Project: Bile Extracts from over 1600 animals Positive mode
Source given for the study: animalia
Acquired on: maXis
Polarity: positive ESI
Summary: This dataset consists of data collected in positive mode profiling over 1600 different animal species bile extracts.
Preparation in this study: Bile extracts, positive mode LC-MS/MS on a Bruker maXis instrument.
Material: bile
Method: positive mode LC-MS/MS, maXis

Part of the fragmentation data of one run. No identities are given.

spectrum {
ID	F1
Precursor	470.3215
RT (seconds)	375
| m/z | height |
| ----- | ----- |
| 135.124 | 4 |
| 157.099 | 4 |
| 177.170 | 4 |
| 184.075 | 7 |
| 201.164 | 4 |
| 338.260 | 7 |
| 397.262 | 9 |
| 398.272 | 4 |
| 413.289 | 5 |
| 414.294 | 6 |
| 427.284 | 9 |
| 428.292 | 5 |
| 454.292 | 15 |
| 470.319 | 100 |
}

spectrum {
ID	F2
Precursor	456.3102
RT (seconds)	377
| m/z | height |
| ----- | ----- |
| 109.108 | 8 |
| 131.091 | 7 |
| 145.098 | 9 |
| 153.143 | 7 |
| 171.120 | 7 |
| 184.074 | 37 |
| 189.161 | 11 |
| 197.140 | 10 |
| 199.148 | 13 |
| 203.183 | 7 |
| 205.155 | 10 |
| 323.262 | 7 |
| 454.405 | 7 |
| 456.309 | 100 |
}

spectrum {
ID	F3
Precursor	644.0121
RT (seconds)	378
| m/z | height |
| ----- | ----- |
| 149.026 | 42 |
| 150.029 | 2 |
| 184.073 | 9 |
| 203.077 | 3 |
| 205.084 | 9 |
| 239.048 | 3 |
| 245.080 | 7 |
| 277.142 | 11 |
| 278.148 | 2 |
| 299.041 | 2 |
| 299.123 | 37 |
| 300.132 | 2 |
| 335.102 | 100 |
| 336.110 | 4 |
}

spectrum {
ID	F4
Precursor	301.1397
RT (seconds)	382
| m/z | height |
| ----- | ----- |
| 149.048 | 5 |
| 167.054 | 4 |
| 190.964 | 5 |
| 215.027 | 6 |
| 235.059 | 5 |
| 240.993 | 5 |
| 245.076 | 6 |
| 253.070 | 9 |
| 271.085 | 21 |
| 284.025 | 5 |
| 285.011 | 5 |
| 297.062 | 6 |
| 299.050 | 6 |
| 301.138 | 100 |
}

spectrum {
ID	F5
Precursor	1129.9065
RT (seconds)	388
| m/z | height |
| ----- | ----- |
| 149.135 | 3 |
| 169.123 | 3 |
| 195.137 | 3 |
| 205.198 | 2 |
| 209.154 | 4 |
| 223.168 | 2 |
| 245.224 | 3 |
| 249.186 | 4 |
| 323.272 | 5 |
| 341.282 | 14 |
| 342.286 | 4 |
| 359.293 | 100 |
| 360.296 | 26 |
| 361.300 | 3 |
}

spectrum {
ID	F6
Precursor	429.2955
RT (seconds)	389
| m/z | height |
| ----- | ----- |
| 107.089 | 1 |
| 147.122 | 1 |
| 159.119 | 1 |
| 161.135 | 1 |
| 184.080 | 2 |
| 185.135 | 1 |
| 201.162 | 1 |
| 211.145 | 1 |
| 215.182 | 1 |
| 321.256 | 1 |
| 413.242 | 1 |
| 414.300 | 1 |
| 427.319 | 1 |
| 429.295 | 100 |
}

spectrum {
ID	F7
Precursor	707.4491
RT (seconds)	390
| m/z | height |
| ----- | ----- |
| 184.074 | 4 |
| 301.140 | 100 |
| 302.143 | 17 |
| 303.143 | 3 |
| 319.149 | 1 |
| 429.296 | 28 |
| 430.299 | 8 |
| 447.307 | 3 |
}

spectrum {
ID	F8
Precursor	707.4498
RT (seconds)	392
| m/z | height |
| ----- | ----- |
| 184.073 | 14 |
| 185.077 | 1 |
| 301.030 | 1 |
| 301.140 | 100 |
| 302.143 | 19 |
| 303.140 | 2 |
| 319.135 | 1 |
| 371.297 | 2 |
| 429.185 | 2 |
| 429.297 | 26 |
| 430.299 | 7 |
| 431.295 | 1 |
| 447.312 | 4 |
| 448.301 | 1 |
}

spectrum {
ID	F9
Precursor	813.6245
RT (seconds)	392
| m/z | height |
| ----- | ----- |
| 149.135 | 4 |
| 184.074 | 85 |
| 185.070 | 4 |
| 189.168 | 8 |
| 201.159 | 4 |
| 215.185 | 6 |
| 235.170 | 4 |
| 243.212 | 7 |
| 261.181 | 5 |
| 339.272 | 11 |
| 371.195 | 5 |
| 371.292 | 100 |
| 372.293 | 26 |
| 408.266 | 4 |
}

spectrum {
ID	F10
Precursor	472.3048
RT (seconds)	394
| m/z | height |
| ----- | ----- |
| 95.093 | 3 |
| 149.027 | 4 |
| 161.125 | 3 |
| 167.055 | 3 |
| 184.077 | 15 |
| 209.037 | 8 |
| 397.271 | 10 |
| 429.298 | 11 |
| 430.285 | 4 |
| 454.291 | 8 |
| 455.294 | 3 |
| 470.261 | 3 |
| 470.297 | 8 |
| 472.301 | 100 |
}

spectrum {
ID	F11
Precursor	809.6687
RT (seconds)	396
| m/z | height |
| ----- | ----- |
| 175.149 | 9 |
| 184.074 | 46 |
| 201.160 | 9 |
| 203.184 | 6 |
| 241.180 | 7 |
| 255.211 | 7 |
| 259.211 | 5 |
| 351.228 | 6 |
| 351.300 | 46 |
| 352.305 | 14 |
| 369.315 | 100 |
| 370.284 | 13 |
| 370.318 | 32 |
| 371.301 | 21 |
}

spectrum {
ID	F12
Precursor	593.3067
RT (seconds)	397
| m/z | height |
| ----- | ----- |
| 109.103 | 5 |
| 135.117 | 6 |
| 149.138 | 5 |
| 151.076 | 20 |
| 184.074 | 5 |
| 191.107 | 6 |
| 245.076 | 13 |
| 301.139 | 100 |
| 302.143 | 20 |
| 315.155 | 68 |
| 316.159 | 14 |
| 323.275 | 7 |
| 341.280 | 8 |
| 359.290 | 20 |
}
